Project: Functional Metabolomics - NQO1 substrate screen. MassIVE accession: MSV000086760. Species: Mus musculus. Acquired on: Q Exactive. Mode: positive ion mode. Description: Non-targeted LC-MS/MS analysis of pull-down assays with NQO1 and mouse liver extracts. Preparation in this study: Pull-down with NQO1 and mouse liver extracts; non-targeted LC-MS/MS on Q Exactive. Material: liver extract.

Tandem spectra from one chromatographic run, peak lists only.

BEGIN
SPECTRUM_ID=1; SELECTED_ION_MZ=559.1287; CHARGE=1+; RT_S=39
261.088|102
262.091|10
277.062|14
283.070|703
284.073|25
285.066|83
299.044|1000
END

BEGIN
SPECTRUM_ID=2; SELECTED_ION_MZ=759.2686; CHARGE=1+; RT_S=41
70.065|14
72.081|11
104.107|14
129.102|12
133.061|11
239.106|105
253.122|13
258.111|11
261.088|223
280.093|32
281.095|14
283.070|1000
521.169|33
END

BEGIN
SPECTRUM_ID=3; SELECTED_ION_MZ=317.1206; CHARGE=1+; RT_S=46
51.978|23
62.982|35
80.948|80
82.945|54
88.075|28
95.113|24
104.992|73
106.100|24
118.935|25
118.972|61
131.118|31
146.992|29
148.983|41
159.003|33
164.930|224
169.986|167
186.911|37
222.890|27
239.014|156
239.106|1000
244.870|27
END

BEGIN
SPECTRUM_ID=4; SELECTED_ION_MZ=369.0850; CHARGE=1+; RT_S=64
59.003|11
130.972|11
131.118|116
136.062|15
159.028|1000
223.950|11
277.054|24
291.070|427
291.102|21
END

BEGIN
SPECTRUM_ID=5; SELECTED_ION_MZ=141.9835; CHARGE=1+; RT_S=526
56.965|139
59.931|190
67.993|61
76.999|455
77.996|244
79.022|75
80.025|50
86.004|791
87.002|579
89.008|341
95.009|190
96.007|155
98.013|481
100.957|289
101.003|647
107.018|68
109.020|106
110.017|97
118.968|1000
128.963|48
141.983|57
END

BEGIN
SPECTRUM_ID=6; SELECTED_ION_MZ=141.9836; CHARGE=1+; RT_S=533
56.966|111
59.931|140
67.993|41
76.999|461
77.061|37
77.997|271
78.001|44
79.022|130
81.018|34
86.004|723
87.002|601
89.008|254
95.009|136
96.007|116
98.014|603
100.957|249
101.003|464
107.019|139
109.020|106
110.018|65
118.968|1000
141.984|120
END

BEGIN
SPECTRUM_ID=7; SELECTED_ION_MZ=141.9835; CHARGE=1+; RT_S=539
56.966|131
59.931|132
60.045|43
67.994|68
76.999|302
77.997|272
78.001|50
79.022|98
86.004|651
87.002|428
89.008|250
95.009|204
96.007|98
98.013|479
100.015|67
100.957|168
101.003|556
107.019|111
109.020|96
110.018|102
118.968|1000
141.984|91
END

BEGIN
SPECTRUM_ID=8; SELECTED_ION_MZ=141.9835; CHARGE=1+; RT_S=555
56.965|100
59.931|162
59.961|39
67.993|54
76.999|299
77.997|126
79.021|48
80.003|55
86.004|605
87.002|424
89.008|242
95.009|122
96.007|61
98.013|463
100.014|50
100.957|217
101.003|387
107.019|84
109.020|94
110.018|56
118.967|1000
141.984|51
END

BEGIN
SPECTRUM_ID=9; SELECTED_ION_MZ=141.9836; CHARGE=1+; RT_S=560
56.965|123
59.931|117
59.962|37
67.993|43
76.999|301
77.996|228
79.022|65
80.003|32
81.017|49
86.004|497
87.002|409
89.008|152
95.009|148
96.007|36
98.013|354
100.957|241
101.003|338
109.020|103
110.018|76
111.948|27
118.968|1000
141.984|85
END

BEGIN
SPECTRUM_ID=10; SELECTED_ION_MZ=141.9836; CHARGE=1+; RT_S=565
56.965|112
59.931|164
68.992|40
76.999|334
77.996|221
79.021|101
81.017|62
86.004|633
87.002|518
89.008|212
95.009|98
96.007|111
98.013|454
100.014|67
100.957|285
101.003|482
101.060|40
107.018|35
109.020|52
110.018|61
118.967|1000
141.983|63
END

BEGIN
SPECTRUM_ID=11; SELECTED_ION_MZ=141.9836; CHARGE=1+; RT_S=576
56.966|80
59.931|159
67.993|25
76.999|264
77.997|163
79.022|32
81.018|25
86.004|481
87.002|229
89.008|160
95.009|84
96.007|87
98.013|323
100.015|28
100.957|250
101.004|265
101.012|37
109.020|49
110.018|45
114.092|38
118.968|1000
141.984|65
END

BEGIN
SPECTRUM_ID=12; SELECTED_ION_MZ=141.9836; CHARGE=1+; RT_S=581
56.965|57
59.931|111
67.994|29
76.999|220
77.996|153
79.022|45
86.004|415
87.002|289
89.008|168
95.009|96
96.007|51
98.013|286
100.957|232
101.003|241
107.018|38
109.020|67
110.017|60
113.963|24
118.968|1000
121.949|23
128.963|31
141.984|80
END

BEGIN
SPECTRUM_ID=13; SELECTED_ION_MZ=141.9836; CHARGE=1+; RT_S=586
56.965|142
58.988|36
59.931|141
60.045|24
67.993|31
76.999|258
77.997|193
79.021|68
80.003|27
86.004|516
87.002|307
89.008|248
95.009|101
96.007|29
98.014|331
100.957|258
101.003|380
107.018|43
109.019|79
110.017|46
118.967|1000
141.984|100
END

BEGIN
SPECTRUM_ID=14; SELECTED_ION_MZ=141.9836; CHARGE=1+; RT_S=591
56.965|62
59.931|112
67.994|36
68.991|29
76.999|213
77.997|133
79.021|52
86.004|422
87.002|246
89.008|138
95.009|64
96.007|62
98.014|371
100.014|54
100.957|261
101.003|282
107.019|29
109.020|84
110.017|50
118.968|1000
128.963|48
141.984|103
END

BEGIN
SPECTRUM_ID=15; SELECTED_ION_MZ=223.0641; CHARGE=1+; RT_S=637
62.002|67
66.962|60
69.058|64
70.010|63
73.047|69
91.057|81
96.972|218
99.935|87
112.967|468
140.962|825
141.984|75
149.023|159
158.973|378
168.200|77
176.981|303
181.987|100
199.996|293
207.032|88
209.012|146
223.064|1000
END

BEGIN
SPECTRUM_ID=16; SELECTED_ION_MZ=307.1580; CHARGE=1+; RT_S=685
54.979|55
90.977|241
197.012|167
198.991|82
213.007|219
214.986|492
225.043|147
229.002|1000
230.980|98
232.995|71
239.058|186
241.038|105
247.013|188
255.053|270
257.033|405
267.091|167
275.042|76
283.086|86
307.158|543
END

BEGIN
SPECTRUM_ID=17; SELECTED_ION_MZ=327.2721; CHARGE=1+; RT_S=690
55.055|22
61.011|16
67.055|16
69.070|12
71.086|24
77.006|397
81.070|43
83.086|41
90.977|32
95.016|1000
95.086|33
97.101|50
109.032|17
109.101|15
118.032|112
147.084|29
148.000|13
180.826|15
196.216|16
296.725|16
309.261|41
327.273|390
END

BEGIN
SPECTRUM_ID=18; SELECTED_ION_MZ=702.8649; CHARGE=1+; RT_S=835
58.954|17
82.943|17
90.977|581
99.071|19
114.036|19
118.139|18
158.964|635
226.952|1000
294.940|35
362.926|108
409.838|19
430.912|35
END

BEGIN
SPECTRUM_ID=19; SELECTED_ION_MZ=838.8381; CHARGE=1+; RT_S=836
61.896|18
90.977|392
158.964|542
161.184|22
193.873|22
226.952|1000
294.938|33
362.926|135
430.915|61
END

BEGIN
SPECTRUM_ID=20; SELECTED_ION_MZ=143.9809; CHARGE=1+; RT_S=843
56.965|133
61.008|68
61.928|50
70.013|583
71.011|40
79.018|1000
80.016|72
82.023|58
88.023|200
89.021|17
91.028|164
98.060|13
100.033|26
102.034|25
102.954|88
116.972|13
120.965|347
130.961|14
143.981|35
END

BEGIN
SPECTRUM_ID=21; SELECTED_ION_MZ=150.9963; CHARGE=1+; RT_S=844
62.990|34
68.943|46
77.999|373
78.014|163
82.014|47
87.004|1000
89.008|210
96.009|36
98.014|542
99.013|28
100.024|83
105.003|27
110.009|77
110.020|182
112.967|348
113.964|748
118.967|90
119.004|26
128.019|189
130.977|28
131.974|156
141.983|102
END

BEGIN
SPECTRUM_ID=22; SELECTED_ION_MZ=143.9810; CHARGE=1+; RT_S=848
56.965|137
61.008|101
70.013|696
71.011|56
79.018|1000
80.016|76
82.023|76
84.960|19
88.023|166
89.021|15
91.028|154
100.033|21
102.034|30
102.955|14
120.965|49
END

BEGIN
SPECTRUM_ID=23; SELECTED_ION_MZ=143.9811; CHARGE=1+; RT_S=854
56.965|135
61.008|83
70.013|655
71.011|51
79.018|1000
80.016|71
82.023|62
84.960|22
88.023|191
89.021|12
91.028|143
100.033|25
102.034|23
120.965|29
END

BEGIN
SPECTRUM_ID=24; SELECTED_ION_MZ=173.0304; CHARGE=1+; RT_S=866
80.993|19
86.097|14
89.940|12
90.903|36
97.008|13
99.003|89
104.009|55
107.950|12
113.964|38
122.019|600
130.967|23
131.930|87
131.967|16
132.004|515
145.035|28
148.978|13
149.941|95
149.982|19
150.014|1000
173.030|54
END

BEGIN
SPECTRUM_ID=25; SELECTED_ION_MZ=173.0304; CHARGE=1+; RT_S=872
72.938|11
80.993|15
86.097|13
89.940|17
90.903|35
97.008|16
99.003|76
104.009|53
113.964|83
122.019|576
130.967|35
131.930|96
131.968|25
132.004|515
145.035|20
148.977|30
149.941|86
149.981|35
150.014|1000
173.030|41
END

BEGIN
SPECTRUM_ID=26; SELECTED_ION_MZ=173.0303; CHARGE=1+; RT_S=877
72.937|32
80.993|22
86.097|13
89.940|22
90.903|42
97.008|14
99.003|85
104.009|41
107.951|17
113.964|120
122.019|570
130.967|47
131.930|116
131.966|34
131.975|23
132.004|507
145.036|17
148.977|34
149.941|125
149.980|48
150.014|1000
173.030|38
END
